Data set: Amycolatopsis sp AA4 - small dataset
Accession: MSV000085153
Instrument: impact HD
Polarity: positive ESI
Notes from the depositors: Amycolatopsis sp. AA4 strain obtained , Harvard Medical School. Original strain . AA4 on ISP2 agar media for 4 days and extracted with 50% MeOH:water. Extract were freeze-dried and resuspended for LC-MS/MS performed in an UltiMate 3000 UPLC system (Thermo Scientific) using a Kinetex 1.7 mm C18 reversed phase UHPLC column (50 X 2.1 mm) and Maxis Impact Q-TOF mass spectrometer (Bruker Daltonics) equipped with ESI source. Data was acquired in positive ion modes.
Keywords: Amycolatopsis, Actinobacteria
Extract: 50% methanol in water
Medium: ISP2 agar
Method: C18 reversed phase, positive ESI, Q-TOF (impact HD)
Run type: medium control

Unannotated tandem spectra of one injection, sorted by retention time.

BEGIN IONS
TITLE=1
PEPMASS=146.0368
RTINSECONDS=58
146.037 100
91.025 65
117.031 53
118.039 41
143.050 25
144.057 24
115.028 14
84.050 10
128.026 9
77.009 7
84.014 7
104.024 6
92.028 6
90.018 5
116.032 5
105.016 5
119.042 5
129.022 5
65.006 4
127.028 4
142.042 4
95.021 3
89.008 3
113.000 2
121.048 1
END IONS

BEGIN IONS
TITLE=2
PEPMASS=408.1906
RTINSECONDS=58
188.051 100
146.037 27
229.102 19
166.065 15
212.074 15
205.079 14
189.054 11
183.093 9
141.079 9
187.088 6
159.071 6
144.057 5
86.067 5
129.078 4
132.077 4
116.044 4
110.044 3
213.075 3
136.052 3
155.096 3
230.105 3
229.139 3
170.039 2
246.129 2
271.114 2
200.121 2
132.056 2
84.051 2
END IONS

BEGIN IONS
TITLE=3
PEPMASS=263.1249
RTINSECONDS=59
120.055 100
70.033 64
86.067 53
84.014 52
188.051 50
84.051 42
146.038 42
202.078 40
144.058 37
159.070 30
91.025 29
132.056 28
130.041 26
118.040 23
110.045 22
175.067 19
170.039 19
130.025 15
129.078 15
95.032 14
203.064 14
248.087 13
176.068 12
198.093 11
220.094 11
142.041 10
158.064 10
189.054 9
END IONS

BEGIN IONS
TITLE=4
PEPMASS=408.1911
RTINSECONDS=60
188.051 100
229.102 48
166.065 41
212.074 38
146.037 34
183.093 28
187.089 25
141.079 21
205.079 17
86.067 15
132.077 11
129.078 10
229.138 10
189.054 10
116.044 9
136.051 8
120.055 8
200.120 8
110.044 8
213.076 7
84.050 7
109.997 7
288.143 7
129.041 7
159.070 7
230.106 6
211.089 6
246.131 6
END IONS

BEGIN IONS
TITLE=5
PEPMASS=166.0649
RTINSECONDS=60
120.055 100
103.026 67
121.052 24
122.057 9
91.025 8
77.007 8
108.040 7
105.017 7
93.040 5
79.022 5
95.021 4
104.030 4
149.044 3
107.032 3
92.029 3
94.038 2
108.020 2
END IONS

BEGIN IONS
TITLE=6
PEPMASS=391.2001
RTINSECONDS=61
230.122 100
307.154 35
355.178 28
212.110 19
309.169 16
164.086 15
231.126 11
116.044 10
216.106 10
229.138 8
150.069 7
248.134 7
373.188 7
194.099 7
242.087 6
308.156 6
128.082 5
86.067 5
129.077 5
356.181 4
339.181 4
357.192 4
337.168 3
84.051 3
198.094 3
210.095 3
213.116 3
182.098 3
END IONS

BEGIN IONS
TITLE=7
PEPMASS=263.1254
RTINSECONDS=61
120.055 100
70.034 52
86.067 40
84.015 37
146.037 36
159.069 34
188.051 29
144.058 27
175.067 23
132.056 22
130.038 21
110.044 20
129.078 20
84.051 20
170.040 18
91.025 18
118.039 13
142.041 13
103.027 12
202.078 10
157.054 10
121.058 10
132.076 9
203.063 8
142.009 8
198.093 8
143.048 7
263.128 7
END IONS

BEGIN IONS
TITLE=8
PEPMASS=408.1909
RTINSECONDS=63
229.102 100
166.065 79
212.075 79
183.093 65
141.079 41
86.066 36
187.088 33
129.077 32
116.045 25
136.051 21
211.090 21
110.044 21
132.079 21
84.051 21
120.054 18
188.049 18
200.121 18
229.138 18
129.041 17
199.088 16
213.076 14
271.117 14
231.152 13
146.037 13
169.076 13
70.034 11
72.049 11
230.105 11
END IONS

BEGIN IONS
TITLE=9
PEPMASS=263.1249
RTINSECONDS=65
120.055 100
70.034 49
86.067 44
84.015 41
146.036 38
188.051 34
159.071 25
170.039 22
130.041 21
110.045 20
175.066 20
144.058 20
132.057 20
91.025 19
84.051 18
203.062 16
130.025 14
129.076 12
198.095 11
147.070 9
118.038 9
142.038 9
245.076 9
142.008 8
121.059 8
244.102 7
157.052 7
158.039 7
END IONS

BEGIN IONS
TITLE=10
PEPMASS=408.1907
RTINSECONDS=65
229.102 100
166.065 87
212.074 78
183.093 65
86.067 44
129.078 42
187.088 41
132.078 38
141.079 31
136.052 29
229.138 25
116.045 24
110.043 22
84.051 21
231.152 19
120.056 18
171.093 18
129.041 18
211.090 17
230.105 14
213.077 14
225.109 14
288.144 14
155.096 13
200.120 13
109.996 13
70.034 13
167.068 12
END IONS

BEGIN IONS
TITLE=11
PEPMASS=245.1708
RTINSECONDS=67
86.067 100
121.039 22
84.051 21
129.077 16
156.059 16
91.025 10
110.043 9
70.034 9
103.027 8
69.039 7
93.041 7
84.015 7
130.039 7
146.036 6
120.054 6
144.055 6
142.006 5
170.040 5
132.077 4
72.050 4
123.065 4
130.078 4
159.069 3
87.071 3
129.044 3
166.064 3
201.085 3
142.042 3
END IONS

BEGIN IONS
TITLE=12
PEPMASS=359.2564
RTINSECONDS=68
129.078 100
86.066 33
84.050 28
84.999 16
145.026 13
147.090 12
229.138 10
260.184 10
187.089 10
127.015 9
116.044 7
130.080 7
246.167 6
130.063 6
183.130 6
183.094 6
243.155 6
70.033 6
128.084 6
247.116 6
110.045 6
97.000 5
197.109 5
175.099 5
130.026 5
141.079 5
84.015 5
72.049 4
END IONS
